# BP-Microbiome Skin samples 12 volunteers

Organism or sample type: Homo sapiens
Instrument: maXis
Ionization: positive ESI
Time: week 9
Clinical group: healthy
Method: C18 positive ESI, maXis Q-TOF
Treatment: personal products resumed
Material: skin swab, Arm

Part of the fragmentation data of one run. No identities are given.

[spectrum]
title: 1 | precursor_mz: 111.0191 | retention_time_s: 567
Mass|Relative
87.9972|70
98.0048|82
100.0065|70
106.0134|100
107.0013|62
109.0177|68

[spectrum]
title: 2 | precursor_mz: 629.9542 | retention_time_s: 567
Mass|Relative
81.0297|94
101.0920|52
115.1120|57
117.0865|51
158.1084|61
158.9669|72
164.9218|53
173.1546|61
185.1289|67
215.1532|55
265.1877|56
269.2399|56
281.2439|78
313.2191|53
344.9372|70
349.2593|55
447.3025|74
461.1607|52
465.8771|64
607.3363|58
626.3044|54
627.4837|100

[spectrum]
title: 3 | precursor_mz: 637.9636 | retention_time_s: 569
Mass|Relative
87.0617|30
115.0733|32
115.1113|100
117.0897|52
155.1750|31
160.1421|32
173.1524|65
189.1985|30
214.1557|78
232.1857|29
233.1756|29
243.1757|57
251.1854|30
253.2818|28
256.2263|29
269.7250|54
308.2536|29
328.2564|30
469.9364|28
487.3322|36
635.5036|37
637.9717|67

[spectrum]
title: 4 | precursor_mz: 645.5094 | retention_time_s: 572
Mass|Relative
90.9740|31
102.0667|29
121.1006|32
141.1351|30
175.1300|30
214.1485|35
232.2010|35
232.9043|29
235.0541|29
260.9029|28
281.2450|71
306.8174|42
347.1302|34
380.8027|31
420.2206|33
491.8585|34
578.8620|28
636.9813|33
641.9178|38
642.4846|28
643.4926|39
645.5027|100

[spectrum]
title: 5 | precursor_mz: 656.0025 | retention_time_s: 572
Mass|Relative
85.1031|67
99.0765|48
115.1134|82
117.0874|84
173.1528|100
174.1497|71
185.1412|54
231.1967|50
232.1801|46
233.1839|47
243.1760|58
254.2133|47
261.2052|52
269.7157|80
286.8430|67
299.2384|58
348.3281|69
427.3295|76
502.8851|48
617.4863|45
642.6291|44
656.0106|57

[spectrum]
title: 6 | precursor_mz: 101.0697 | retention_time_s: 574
Mass|Relative
86.4711|4
101.0690|100

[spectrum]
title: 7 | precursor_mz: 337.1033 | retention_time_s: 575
Mass|Relative
133.0819|47
234.7341|21
251.0688|24
268.9887|31
290.2157|42
290.9002|33
291.1511|38
291.8775|22
337.1031|100

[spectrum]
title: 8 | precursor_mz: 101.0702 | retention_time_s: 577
Mass|Relative
100.9491|25
101.0694|100
101.1069|32

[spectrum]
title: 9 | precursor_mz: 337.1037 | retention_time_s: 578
Mass|Relative
107.0693|43
190.8993|44
252.8741|34
255.2029|30
259.8573|30
290.8734|24
292.2753|4
320.1602|25
335.2338|26
337.1024|100

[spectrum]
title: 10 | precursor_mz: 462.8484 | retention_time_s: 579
Mass|Relative
81.0070|24
90.9731|28
158.9584|100
184.2198|26
184.8841|26
200.9476|41
206.9090|20
226.9545|84
227.9555|22
246.1574|25
270.2686|29
275.0150|26
284.2092|23
293.0439|30
294.9368|20
332.8358|29
344.1663|28
350.8738|21
355.7988|30
443.2716|28
446.3952|22
447.3921|29

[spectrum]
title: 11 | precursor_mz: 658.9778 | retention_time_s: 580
Mass|Relative
117.0902|57
146.0877|51
158.9624|52
173.1550|77
185.1355|52
186.1241|64
214.1518|83
231.1960|52
243.1767|55
255.2271|66
269.2451|65
271.2400|53
272.1981|46
274.9225|56
283.2571|69
284.2057|72
284.8193|100
299.7276|53
309.2390|47
424.7807|54
489.3619|49
521.7592|47

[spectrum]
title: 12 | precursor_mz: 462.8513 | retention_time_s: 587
Mass|Relative
90.9760|20
113.1369|32
127.1483|26
141.1709|27
158.9651|26
164.9197|25
177.0071|20
184.8980|24
226.9469|100
226.9946|36
239.0151|19
243.9298|34
257.9769|22
265.1909|24
278.9492|29
284.2834|29
311.2879|20
326.8685|27
395.0235|26
425.9420|23
447.4131|24
461.2900|27

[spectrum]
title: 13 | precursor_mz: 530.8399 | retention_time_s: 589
Mass|Relative
101.0672|43
117.0955|34
191.9075|35
195.1709|24
196.8603|26
200.9479|29
216.9244|26
218.9141|28
223.0898|26
226.9526|100
229.1280|23
242.8505|33
252.0911|24
320.8583|25
349.8177|22
350.9117|22
351.0979|32
362.9179|25
369.8470|28
415.2888|22
460.9143|24
486.7675|33

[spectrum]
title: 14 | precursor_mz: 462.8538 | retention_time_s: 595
Mass|Relative
99.1171|32
158.9666|25
175.9745|22
184.2175|27
190.9010|23
214.2509|25
226.9530|100
239.1535|24
265.1950|21
282.8943|22
294.9329|25
298.8652|24
303.0726|19
321.8813|25
324.7730|22
326.8974|27
364.7990|18
421.3554|22
423.2304|23
436.9960|22
460.2320|20
461.2390|18

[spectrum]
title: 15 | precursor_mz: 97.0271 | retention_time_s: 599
Mass|Relative
78.0026|40
86.0040|27
87.0023|100
89.0053|30

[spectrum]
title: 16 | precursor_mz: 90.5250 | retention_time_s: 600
Mass|Relative
79.0173|40
80.0170|10
86.9357|5
86.9672|4
87.0019|28
87.9022|6
88.0010|7
88.0225|100
89.0240|7
